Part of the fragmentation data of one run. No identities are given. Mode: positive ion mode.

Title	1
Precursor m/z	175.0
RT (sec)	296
m/e	I(rel)
50.1	0.24
53.1	0.20
77.8	0.26
86.8	0.18
107.0	0.17
112.9	0.16
114.8	0.20
120.9	0.43
121.9	0.15
123.0	0.18
124.7	0.19
139.0	0.60
140.9	0.20
142.0	0.16
147.0	0.21
152.9	0.16
154.0	0.18
155.0	0.20
157.0	0.60
158.0	0.19
159.0	0.21
175.0	1.00
END

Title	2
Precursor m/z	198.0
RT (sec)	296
m/e	I(rel)
55.1	0.19
65.3	0.26
77.7	0.20
104.0	0.25
116.2	0.22
121.0	1.00
121.0	0.21
122.9	0.40
124.1	0.23
134.5	0.23
134.9	0.19
135.9	0.22
138.9	0.63
140.0	0.23
141.0	0.25
157.0	0.65
158.0	0.39
159.0	0.63
175.0	0.40
177.0	0.23
193.0	0.25
194.9	0.20
END

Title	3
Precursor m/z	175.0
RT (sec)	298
m/e	I(rel)
58.0	0.13
102.4	0.18
104.9	0.14
108.3	0.13
116.0	0.13
116.9	0.19
120.9	0.29
123.0	0.27
134.9	0.14
139.0	1.00
140.9	0.16
141.0	0.14
142.7	0.15
146.0	0.15
146.4	0.18
153.0	0.24
157.0	0.50
158.0	0.13
159.0	0.13
159.0	0.16
171.0	0.16
175.0	0.59
END

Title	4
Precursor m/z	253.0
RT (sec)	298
m/e	I(rel)
49.3	0.53
80.6	0.47
96.8	0.41
121.0	0.39
122.9	0.33
147.1	0.37
159.1	0.35
167.9	0.37
178.0	0.37
179.8	0.41
183.9	0.35
191.9	0.46
198.9	0.72
199.9	0.41
208.9	0.46
212.9	0.38
214.9	0.35
216.9	0.63
231.9	0.39
233.4	0.43
234.9	1.00
253.0	0.59
END

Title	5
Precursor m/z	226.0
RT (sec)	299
m/e	I(rel)
52.2	0.62
69.2	0.40
98.0	0.42
114.2	0.52
121.0	1.00
121.0	0.45
125.9	0.43
133.1	0.43
139.0	0.47
147.9	0.42
153.0	0.39
157.0	0.47
159.0	0.41
175.0	0.91
178.4	0.71
185.0	0.77
186.0	0.48
187.0	0.54
187.0	0.59
191.9	0.56
200.9	0.60
207.0	0.44
END

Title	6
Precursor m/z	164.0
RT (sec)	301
m/e	I(rel)
89.0	0.40
90.0	0.40
98.0	0.48
107.0	0.19
107.5	0.35
116.0	1.00
116.2	0.15
116.9	0.38
125.0	0.38
125.5	0.48
127.9	0.51
131.1	0.30
134.0	0.67
134.3	0.09
134.9	0.34
135.5	0.46
136.9	0.44
139.0	0.68
140.0	0.36
143.0	0.14
156.5	0.10
157.0	0.40
END

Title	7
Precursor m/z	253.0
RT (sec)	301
m/e	I(rel)
67.5	0.20
95.2	0.22
122.7	0.16
154.4	0.20
160.0	0.17
164.5	0.17
183.9	0.17
196.0	0.24
198.9	0.39
199.9	0.19
206.9	0.19
208.9	0.20
216.9	0.25
218.9	0.30
229.9	0.18
230.9	0.22
231.9	0.26
234.5	0.24
234.9	1.00
235.9	0.16
239.9	0.23
253.0	0.26
END

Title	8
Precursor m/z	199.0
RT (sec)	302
m/e	I(rel)
73.8	0.15
107.0	0.23
116.7	0.15
116.9	0.28
121.0	0.29
122.0	0.16
122.9	0.35
139.0	0.69
141.0	0.25
143.0	0.17
143.0	0.14
157.0	0.64
159.0	1.00
159.5	0.16
159.9	0.19
160.0	0.24
160.9	0.16
163.0	0.15
175.0	0.74
176.0	0.15
178.0	0.15
194.9	0.22
END

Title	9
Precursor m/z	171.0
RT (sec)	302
m/e	I(rel)
56.8	0.43
110.7	0.14
116.0	0.60
116.9	1.00
117.5	0.26
134.0	0.55
134.9	0.38
153.0	0.55
157.0	0.30
END

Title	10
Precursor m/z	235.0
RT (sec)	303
m/e	I(rel)
89.7	0.31
101.9	0.26
116.9	0.27
139.4	0.33
140.1	0.28
142.1	0.31
150.9	0.30
157.0	0.39
178.9	0.37
180.9	0.46
186.9	0.41
191.9	0.29
196.7	0.34
198.9	1.00
203.5	0.42
204.0	0.29
208.9	0.57
212.9	0.33
215.0	0.29
216.9	0.72
222.9	0.33
235.0	0.67
END

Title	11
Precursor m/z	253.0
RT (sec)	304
m/e	I(rel)
75.4	0.41
78.6	0.45
101.0	0.35
116.8	0.37
123.9	0.36
152.9	0.55
162.9	0.35
168.9	0.42
173.6	0.33
177.3	0.33
177.9	0.35
180.9	0.60
198.9	0.91
201.9	0.38
201.9	0.44
216.9	0.59
216.9	0.36
218.9	0.38
230.9	0.37
234.9	1.00
235.9	0.79
253.0	0.34
END

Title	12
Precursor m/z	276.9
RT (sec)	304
m/e	I(rel)
59.3	0.36
74.5	0.54
99.0	0.44
116.8	0.41
116.9	0.39
130.9	0.53
134.9	0.42
143.0	0.37
144.9	0.45
165.9	0.36
180.9	0.49
186.9	0.38
194.9	0.43
198.9	0.43
208.9	0.36
216.9	0.67
217.9	0.36
235.0	1.00
236.9	0.37
254.9	0.37
269.9	0.57
270.9	0.50
END

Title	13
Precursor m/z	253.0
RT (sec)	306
m/e	I(rel)
51.6	0.37
63.4	0.34
146.9	0.34
158.4	0.35
158.9	0.45
170.5	0.33
184.9	0.59
192.4	0.37
198.9	0.83
199.5	0.49
205.0	0.37
210.9	0.41
216.9	0.65
217.9	0.33
226.6	0.36
234.9	1.00
235.0	0.45
235.9	0.41
236.0	0.34
236.9	0.58
238.9	0.46
253.0	0.59
END

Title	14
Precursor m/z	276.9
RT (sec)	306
m/e	I(rel)
81.5	0.49
111.0	0.34
122.9	0.26
134.9	0.99
136.0	0.33
140.0	0.31
162.9	0.28
165.9	0.51
182.9	0.31
183.4	0.35
193.9	0.32
198.9	0.49
216.9	1.00
232.9	0.25
234.9	0.31
234.9	0.33
236.0	0.40
248.9	0.25
253.0	0.29
255.0	0.33
258.9	0.33
260.9	0.32
END

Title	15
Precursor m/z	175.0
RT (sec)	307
m/e	I(rel)
64.9	0.16
98.0	0.40
107.0	0.21
123.0	0.39
126.0	0.33
126.4	0.28
133.1	0.33
134.0	0.40
138.9	0.29
139.0	0.14
154.0	0.28
156.8	0.22
157.0	0.86
157.0	0.45
158.0	0.40
159.0	0.32
163.0	0.38
167.3	0.21
171.0	0.28
175.0	1.00
END

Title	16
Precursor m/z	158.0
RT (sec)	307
m/e	I(rel)
74.0	0.36
78.9	0.50
97.0	0.15
98.0	0.53
98.6	0.18
107.0	1.00
107.0	0.41
108.0	0.51
116.9	0.31
117.5	0.38
121.0	0.51
125.0	0.52
132.6	0.50
134.0	0.41
134.0	0.47
134.5	0.51
134.9	0.52
141.9	0.19
143.0	0.65
153.0	0.45
END

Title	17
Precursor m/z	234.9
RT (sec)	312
m/e	I(rel)
95.0	0.50
123.0	0.40
134.9	0.41
135.2	0.31
168.5	0.17
168.9	0.39
171.0	0.40
178.9	0.47
182.9	0.43
185.0	0.32
186.9	0.37
187.9	0.44
193.9	0.44
195.9	0.25
198.9	0.78
199.9	0.31
200.9	0.26
214.9	0.38
216.9	0.89
218.9	0.23
234.9	1.00
END

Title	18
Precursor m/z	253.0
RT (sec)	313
m/e	I(rel)
110.4	0.40
140.6	0.38
141.2	0.40
162.1	0.37
183.9	0.40
186.9	0.41
191.7	0.76
198.9	0.66
200.9	0.39
206.0	0.44
206.9	0.40
208.4	0.44
208.9	0.62
209.9	0.53
212.9	0.39
216.9	0.70
217.9	0.45
235.0	1.00
235.9	0.42
236.1	0.40
239.2	0.39
253.0	0.75
END

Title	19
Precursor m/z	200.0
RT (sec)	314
m/e	I(rel)
66.8	0.19
74.7	0.18
88.9	0.21
89.8	0.21
96.0	0.18
101.0	0.21
116.9	0.17
118.9	0.20
121.0	0.55
122.9	0.61
133.0	0.18
134.9	0.18
139.0	0.45
141.0	0.99
152.1	0.19
157.0	1.00
158.0	0.33
159.0	0.28
175.0	0.62
177.0	0.27
192.4	0.17
194.9	0.18
END

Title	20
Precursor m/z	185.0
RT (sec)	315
m/e	I(rel)
62.3	0.27
79.3	0.37
89.0	0.45
106.9	0.41
107.0	0.59
116.0	0.12
117.0	0.47
121.0	0.37
125.0	0.47
125.4	0.14
134.0	1.00
134.9	0.40
136.0	0.44
139.9	0.23
144.0	0.43
155.5	0.38
156.0	0.18
164.0	0.39
173.0	0.49
173.5	0.52
181.0	0.34
END

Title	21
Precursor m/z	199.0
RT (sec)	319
m/e	I(rel)
47.4	0.37
71.3	0.41
77.3	0.46
98.7	0.40
107.0	0.43
120.9	0.51
122.0	0.35
123.0	1.00
126.4	0.37
138.9	0.87
139.1	0.39
140.0	0.43
141.0	0.67
151.5	0.38
157.0	0.94
168.9	0.32
169.1	0.35
172.0	0.50
175.0	1.00
177.0	0.39
177.0	0.43
194.9	0.44
END

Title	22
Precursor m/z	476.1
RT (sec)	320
m/e	I(rel)
73.7	0.15
84.7	0.16
99.6	0.15
104.3	0.19
110.1	0.32
112.0	0.16
122.3	0.18
128.1	0.47
128.6	0.17
129.1	0.25
146.1	1.00
150.8	0.16
252.0	0.16
268.0	0.29
296.0	0.50
297.0	0.35
303.0	0.16
305.0	0.16
331.0	0.77
332.0	0.24
333.0	0.36
360.9	0.16
END

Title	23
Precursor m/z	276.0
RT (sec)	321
m/e	I(rel)
67.7	0.29
132.9	0.36
134.9	0.28
136.9	0.34
139.9	0.42
167.9	0.36
172.9	0.29
179.0	0.34
181.7	0.31
181.9	0.31
186.9	0.35
194.9	0.39
196.7	0.39
197.0	0.34
198.9	1.00
210.0	0.40
216.9	0.59
217.9	0.39
234.9	0.76
235.9	0.59
248.9	0.36
269.9	0.34
END

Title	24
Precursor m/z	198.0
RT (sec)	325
m/e	I(rel)
56.0	0.22
64.5	0.38
69.3	0.27
84.0	0.21
87.3	0.28
100.9	0.27
120.9	0.26
139.0	0.51
141.0	0.24
151.0	0.24
157.0	1.00
158.0	0.22
159.0	0.48
161.9	0.22
169.1	0.28
169.3	0.26
175.0	0.72
176.0	0.28
177.0	0.48
177.0	0.31
186.9	0.24
194.9	0.23
END

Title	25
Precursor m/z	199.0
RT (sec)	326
m/e	I(rel)
71.2	0.27
120.5	0.25
120.9	0.30
121.2	0.26
123.0	0.55
123.4	0.27
123.9	0.32
127.0	0.26
138.9	0.70
139.0	0.47
140.0	0.27
140.2	0.33
140.9	0.32
141.0	0.62
157.0	1.00
158.8	0.26
159.0	0.41
160.0	0.32
170.1	0.26
175.0	0.99
177.0	0.39
182.0	0.27
END

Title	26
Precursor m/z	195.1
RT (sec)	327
m/e	I(rel)
69.8	0.47
73.1	0.25
91.1	0.44
116.9	0.20
117.5	0.20
120.9	0.31
121.0	0.30
122.4	0.09
134.9	0.34
136.1	0.40
138.9	0.36
139.0	1.00
145.1	0.44
152.9	0.34
157.0	0.68
157.0	0.36
175.0	0.62
183.5	0.04
186.9	0.34
188.9	0.21
END

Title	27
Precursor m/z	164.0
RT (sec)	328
m/e	I(rel)
107.0	0.64
116.0	0.41
125.0	1.00
125.4	0.09
126.0	0.35
127.2	0.18
134.5	0.45
143.0	0.52
149.9	0.44
153.0	0.50
END

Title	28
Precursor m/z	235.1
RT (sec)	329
m/e	I(rel)
79.7	0.60
105.0	0.80
107.0	0.58
128.8	0.56
132.9	0.63
142.0	0.63
146.9	0.60
151.0	0.57
151.9	0.70
153.0	0.57
160.9	0.52
165.9	0.56
168.9	0.52
180.9	0.54
190.9	0.57
191.9	0.52
195.9	0.76
198.9	1.00
200.9	0.54
201.0	0.73
216.9	0.63
233.4	0.58
END

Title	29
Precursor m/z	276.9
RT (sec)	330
m/e	I(rel)
137.0	0.52
153.0	0.62
156.3	0.50
158.3	0.52
166.9	0.51
171.0	0.63
175.0	0.69
178.9	0.56
180.9	0.60
183.9	0.49
184.4	0.48
198.9	0.76
201.0	0.71
216.9	1.00
218.1	0.53
230.9	0.50
235.0	0.81
237.0	0.56
248.9	0.56
252.9	0.54
260.0	0.48
261.1	0.52
END

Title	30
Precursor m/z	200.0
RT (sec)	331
m/e	I(rel)
45.1	0.23
48.5	0.34
64.7	0.25
67.2	0.24
108.4	0.34
121.0	0.24
123.0	0.36
128.9	0.27
134.9	0.30
136.9	0.35
139.0	0.71
140.0	0.27
141.0	0.48
142.0	0.29
157.0	1.00
157.0	0.53
158.0	0.31
159.0	0.35
165.0	0.33
176.0	0.46
177.0	0.45
200.0	0.27
END

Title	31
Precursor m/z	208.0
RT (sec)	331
m/e	I(rel)
67.2	0.70
93.0	0.32
105.0	1.00
116.9	0.43
120.2	0.36
122.0	0.22
122.9	0.45
134.0	0.57
139.0	0.91
148.9	0.39
157.0	0.54
175.0	0.58
176.0	0.40
193.5	0.55
END

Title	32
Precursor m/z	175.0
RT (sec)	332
m/e	I(rel)
46.8	0.52
49.9	0.38
62.2	0.38
69.7	0.36
116.9	0.32
120.9	0.39
121.0	0.38
122.9	0.38
123.9	0.29
131.1	0.40
134.0	0.50
134.9	0.79
139.0	0.64
140.0	0.30
141.0	0.41
143.0	0.44
157.0	1.00
157.9	0.42
159.0	0.38
159.0	0.36
171.0	0.34
175.0	0.44
END

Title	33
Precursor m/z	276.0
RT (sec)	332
m/e	I(rel)
105.6	0.17
118.9	0.18
122.6	0.17
134.9	0.20
154.1	0.24
175.0	0.21
180.9	0.23
181.0	0.26
181.0	0.19
182.0	0.20
187.1	0.22
199.1	0.24
200.9	0.23
208.9	0.26
212.9	0.20
215.1	0.23
216.9	0.26
218.1	0.24
219.0	0.20
235.0	1.00
235.9	0.19
268.9	0.18
END

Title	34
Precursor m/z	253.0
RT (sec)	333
m/e	I(rel)
116.9	0.45
139.9	0.42
149.9	0.40
154.0	0.43
167.6	0.34
173.0	0.42
176.6	0.44
176.9	0.39
177.4	0.41
183.9	0.33
189.9	0.46
198.9	0.89
199.0	0.48
203.9	0.43
205.0	0.45
208.0	0.41
216.9	0.38
218.9	0.32
231.4	0.48
232.9	0.38
234.9	1.00
236.9	0.73
END

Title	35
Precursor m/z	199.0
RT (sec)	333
m/e	I(rel)
49.9	0.21
58.9	0.31
73.3	0.23
107.0	0.24
119.8	0.18
120.9	0.18
121.0	0.30
122.9	0.57
139.0	0.48
141.0	0.61
152.9	0.24
153.1	0.23
157.0	0.55
157.0	0.22
159.0	0.61
159.0	0.73
161.0	0.21
175.0	1.00
177.0	0.37
177.0	0.47
181.0	0.25
195.9	0.20
END

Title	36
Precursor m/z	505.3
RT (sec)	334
m/e	I(rel)
144.9	0.31
224.3	0.28
259.1	0.36
285.9	0.31
288.1	0.30
302.2	0.31
322.7	0.38
324.8	0.36
333.0	0.31
334.4	0.29
357.5	0.31
368.9	0.40
383.0	0.30
389.8	0.40
392.8	0.29
392.9	0.36
433.2	0.31
440.8	0.34
444.8	0.37
490.8	0.46
505.3	1.00
505.4	0.52
END

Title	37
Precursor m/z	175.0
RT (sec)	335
m/e	I(rel)
54.5	0.21
95.9	0.05
96.4	0.39
117.0	0.49
122.9	0.35
129.0	0.49
130.0	0.05
133.1	0.18
139.0	0.41
157.0	1.00
159.0	0.54
164.9	0.22
169.1	0.50
175.0	0.82
175.3	0.20
END

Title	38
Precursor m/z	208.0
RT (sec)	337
m/e	I(rel)
51.3	0.24
95.8	0.45
115.9	0.34
122.9	0.44
139.0	1.00
155.0	0.39
157.0	0.24
159.0	0.27
175.0	0.45
177.0	0.38
186.0	0.30
187.0	0.33
END

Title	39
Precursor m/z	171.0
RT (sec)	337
m/e	I(rel)
45.5	0.42
74.6	0.05
115.0	0.32
116.9	0.30
125.0	0.70
127.0	0.35
131.0	0.47
134.0	0.51
134.9	1.00
135.7	0.32
152.9	0.59
153.0	0.41
153.0	0.49
158.0	0.46
171.0	0.59
END

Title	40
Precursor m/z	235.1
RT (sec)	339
m/e	I(rel)
101.0	0.43
116.9	0.44
132.9	0.52
140.9	0.43
153.9	0.32
154.1	0.52
168.9	0.34
169.1	0.33
178.9	0.34
179.9	0.31
180.9	0.32
182.6	0.31
183.1	0.42
183.4	0.41
185.0	0.31
193.0	0.33
198.9	0.64
199.9	0.34
200.9	0.33
216.9	1.00
218.9	0.49
235.0	0.31
END

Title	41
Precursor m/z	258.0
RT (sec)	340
m/e	I(rel)
80.4	0.42
112.9	0.54
146.9	0.65
159.0	0.43
177.0	0.42
184.9	0.24
187.1	0.43
198.9	0.85
200.9	0.58
216.9	0.44
218.9	0.26
224.9	0.43
227.9	0.42
232.8	0.59
234.9	1.00
235.9	0.40
237.0	0.55
237.9	0.47
242.9	0.53
252.9	0.48
253.9	0.57
254.9	0.39
END

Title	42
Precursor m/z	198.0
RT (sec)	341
m/e	I(rel)
64.5	0.37
70.8	0.35
89.7	0.36
90.5	0.27
94.6	0.34
114.1	0.34
120.9	0.30
121.0	0.52
122.9	0.28
138.4	0.34
139.0	1.00
141.0	0.36
144.3	0.36
149.0	0.30
157.0	0.82
159.0	0.46
168.9	0.31
175.0	0.56
175.0	0.29
176.0	0.33
176.0	0.31
193.0	0.34
END

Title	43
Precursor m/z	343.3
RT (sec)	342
m/e	I(rel)
74.5	0.10
88.1	0.16
95.1	0.11
95.1	0.13
109.1	0.11
123.1	0.13
140.1	0.11
158.9	0.17
183.2	0.22
222.9	0.11
225.9	0.11
228.4	0.13
235.3	0.11
240.2	1.00
241.2	0.10
270.4	0.11
288.9	0.12
290.9	0.14
298.4	0.11
299.9	0.13
300.9	0.10
314.4	0.14
END

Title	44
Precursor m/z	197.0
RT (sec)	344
m/e	I(rel)
58.7	0.18
74.2	0.29
116.9	0.31
119.0	0.27
121.0	0.73
121.1	0.27
122.9	0.44
126.0	0.16
134.9	0.17
139.0	0.21
148.2	0.30
154.0	0.16
157.0	0.77
157.0	0.22
157.0	0.25
158.0	0.32
159.0	0.34
162.0	0.31
175.0	1.00
176.0	0.25
176.9	0.23
177.0	0.53
END

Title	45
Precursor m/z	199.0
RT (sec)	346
m/e	I(rel)
65.0	0.30
76.1	0.32
81.8	0.37
121.0	0.49
121.3	0.32
122.9	0.65
123.0	0.32
124.0	0.39
127.5	0.30
134.2	0.35
134.9	0.30
135.9	0.31
139.0	1.00
139.0	0.46
139.0	0.34
141.0	0.55
157.0	0.91
159.0	0.52
175.0	0.77
177.3	0.31
177.4	0.34
186.9	0.39
END

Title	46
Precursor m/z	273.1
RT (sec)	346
m/e	I(rel)
64.6	0.24
70.8	0.16
125.0	0.18
126.0	0.28
139.0	0.23
140.9	0.18
150.9	0.13
160.9	0.19
164.9	0.17
176.9	0.23
180.9	0.23
190.9	0.18
198.9	0.72
208.9	0.23
216.9	1.00
235.0	0.28
253.0	0.21
256.9	0.15
258.0	0.15
262.9	0.14
271.2	0.14
273.2	0.16
END

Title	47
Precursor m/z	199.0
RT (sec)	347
m/e	I(rel)
53.5	0.43
59.8	0.61
89.0	0.55
98.2	0.55
105.1	0.47
120.0	0.48
121.7	0.42
122.9	0.67
131.1	0.47
135.4	0.55
139.0	0.99
155.7	0.48
157.0	0.75
159.0	0.53
160.0	0.51
164.0	0.57
167.0	0.47
169.0	0.47
174.3	0.40
175.0	1.00
176.0	0.55
177.0	0.87
END

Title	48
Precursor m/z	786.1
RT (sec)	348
m/e	I(rel)
73.1	0.30
104.0	0.39
112.0	0.34
128.1	0.31
139.5	0.34
144.1	0.31
153.5	0.31
166.0	0.55
181.0	0.57
194.0	0.31
195.1	0.42
221.1	0.31
247.0	0.72
249.0	0.35
258.1	0.32
293.0	0.44
309.1	0.70
311.1	1.00
312.1	0.34
454.1	0.45
553.1	0.34
695.0	0.32
END

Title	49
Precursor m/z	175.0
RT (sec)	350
m/e	I(rel)
70.1	0.35
79.8	0.47
89.0	0.53
90.8	0.55
115.1	0.31
118.1	0.47
119.0	0.40
121.0	0.43
123.0	1.00
126.4	0.42
130.9	0.41
132.0	0.54
134.9	0.41
136.0	0.51
136.9	0.34
139.0	0.55
140.4	0.18
141.0	0.51
157.0	0.36
159.1	0.38
175.0	0.91
END

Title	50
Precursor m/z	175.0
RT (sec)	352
m/e	I(rel)
77.1	0.46
90.1	0.25
99.0	0.27
121.9	0.32
125.0	0.13
131.1	0.37
136.9	0.25
141.0	0.38
143.0	0.40
157.0	1.00
157.0	0.31
157.0	0.31
163.0	0.37
172.0	0.42
174.7	0.30
175.0	1.00
END

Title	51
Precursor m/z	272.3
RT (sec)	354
m/e	I(rel)
47.9	0.41
58.3	0.46
70.5	0.41
101.8	0.51
111.0	0.66
154.0	0.45
166.1	0.46
171.0	0.46
173.0	0.40
183.1	0.51
198.8	0.52
198.9	0.38
210.9	0.39
212.9	0.43
216.9	0.39
219.1	1.00
224.9	0.45
231.1	0.39
235.0	0.44
237.1	0.48
253.1	0.51
254.0	0.44
END

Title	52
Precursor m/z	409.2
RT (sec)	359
m/e	I(rel)
54.8	0.10
75.8	0.09
90.1	0.10
182.0	0.07
188.9	0.09
202.1	0.08
206.9	0.08
243.9	0.07
268.8	0.08
276.8	0.08
281.4	0.08
287.2	0.11
288.8	0.08
299.9	0.08
314.8	0.07
332.9	0.08
334.8	0.07
341.2	0.08
359.7	0.10
371.9	0.08
409.2	1.00
409.2	0.08
END

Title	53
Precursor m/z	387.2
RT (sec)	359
m/e	I(rel)
49.0	0.13
56.6	0.13
66.7	0.12
86.6	0.13
93.1	0.11
103.1	0.26
105.1	1.00
119.3	0.11
121.1	0.11
122.1	0.11
143.0	0.13
173.1	0.13
207.3	0.12
231.9	0.15
234.9	0.14
253.8	0.15
292.9	0.12
300.9	0.11
305.8	0.13
315.9	0.11
325.1	0.13
327.9	0.10
END

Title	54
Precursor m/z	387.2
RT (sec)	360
m/e	I(rel)
56.1	0.06
84.1	0.05
87.7	0.06
92.0	0.07
92.1	0.06
93.1	0.11
102.6	0.06
103.1	0.17
103.3	0.06
104.1	0.07
105.1	1.00
106.1	0.10
111.0	0.07
119.1	0.08
121.1	0.23
122.1	0.06
129.1	0.11
130.1	0.05
135.0	0.06
148.1	0.06
333.4	0.06
355.9	0.08
END

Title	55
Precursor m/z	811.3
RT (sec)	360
m/e	I(rel)
113.8	0.02
125.5	0.03
155.4	0.02
244.9	0.03
257.0	0.02
262.4	0.02
271.7	0.02
332.5	0.03
364.2	0.02
409.1	0.02
409.2	0.05
409.2	0.02
410.2	0.02
425.1	0.03
425.1	1.00
425.8	0.05
426.1	0.26
427.1	0.14
428.2	0.05
428.2	0.02
667.1	0.02
727.2	0.03
END

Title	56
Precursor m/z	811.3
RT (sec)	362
m/e	I(rel)
71.8	0.07
83.9	0.07
151.0	0.05
170.0	0.07
273.9	0.05
277.2	0.07
301.2	0.05
314.6	0.09
353.5	0.07
410.2	0.05
425.1	1.00
425.2	0.07
425.5	0.05
426.1	0.40
427.1	0.16
427.2	0.08
428.2	0.06
429.2	0.08
485.7	0.05
524.0	0.07
557.2	0.06
624.7	0.06
END

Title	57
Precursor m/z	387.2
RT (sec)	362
m/e	I(rel)
87.7	0.24
88.6	0.22
95.7	0.25
105.1	1.00
105.2	0.22
105.2	0.19
106.1	0.27
119.0	0.40
121.1	0.20
121.1	0.21
151.0	0.26
151.1	0.24
195.9	0.23
214.1	0.24
218.9	0.22
228.0	0.30
258.9	0.22
259.1	0.23
275.9	0.21
282.9	0.20
359.9	0.23
387.2	0.20
END

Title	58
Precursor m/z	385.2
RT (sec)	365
m/e	I(rel)
105.1	0.21
113.2	0.24
130.0	0.21
202.7	0.22
214.0	0.22
240.1	0.21
249.1	0.22
263.1	0.26
266.1	0.28
268.1	0.35
269.1	0.22
277.1	0.23
281.1	0.30
283.1	0.25
293.2	0.24
295.1	0.23
296.1	0.45
311.1	0.29
312.1	0.26
323.1	0.40
367.2	1.00
368.2	0.45
END

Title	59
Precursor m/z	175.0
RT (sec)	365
m/e	I(rel)
91.1	0.40
115.1	0.05
124.5	0.50
127.0	0.41
134.9	0.46
138.9	0.82
141.0	0.30
144.0	0.67
145.1	0.46
146.1	0.40
146.9	0.43
147.2	0.09
157.0	1.00
158.1	0.55
160.1	0.41
161.4	0.29
175.0	0.36
175.0	0.49
END

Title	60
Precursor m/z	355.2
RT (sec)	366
m/e	I(rel)
242.1	0.13
251.1	0.11
254.1	0.11
255.1	0.16
269.1	0.27
270.1	0.14
281.1	0.11
283.1	0.38
284.1	0.11
295.1	0.13
295.1	0.15
297.1	0.19
297.1	0.12
298.1	0.18
299.1	0.14
307.1	0.16
311.1	0.55
312.1	0.15
323.1	0.22
326.1	0.25
327.2	0.10
355.2	1.00
END

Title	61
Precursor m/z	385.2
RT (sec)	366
m/e	I(rel)
83.8	0.22
165.4	0.21
184.6	0.21
241.1	0.22
255.1	0.21
279.1	0.29
279.2	0.20
281.1	0.51
282.1	0.21
283.1	0.33
283.1	0.31
294.1	0.20
295.1	0.23
299.1	0.28
307.1	0.22
308.9	0.23
311.1	0.27
319.2	0.21
324.2	0.23
367.2	1.00
368.2	0.44
369.2	0.26
END

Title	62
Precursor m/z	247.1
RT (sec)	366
m/e	I(rel)
113.0	0.52
138.5	0.56
147.5	0.59
148.5	0.56
152.0	0.52
152.5	0.62
159.5	0.52
166.5	0.50
170.5	0.62
171.0	0.58
175.0	0.55
179.0	0.61
181.1	0.60
181.1	0.54
182.5	0.91
185.0	0.53
186.4	0.52
187.1	0.53
188.5	1.00
193.5	0.54
194.9	0.51
205.5	0.52
END

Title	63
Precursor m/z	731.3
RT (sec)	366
m/e	I(rel)
125.6	0.10
307.4	0.12
310.1	0.13
331.3	0.14
355.2	0.11
356.2	0.13
357.9	0.11
377.1	1.00
377.2	0.19
378.1	0.30
382.1	0.11
384.2	0.11
390.9	0.11
395.2	0.10
415.1	0.11
480.3	0.12
500.3	0.12
553.8	0.10
554.7	0.11
558.2	0.11
669.1	0.12
703.4	0.11
END

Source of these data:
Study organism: Actinomyces
MS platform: maXis
Study: ICBG Stuffs Upload
Tags: proteomics
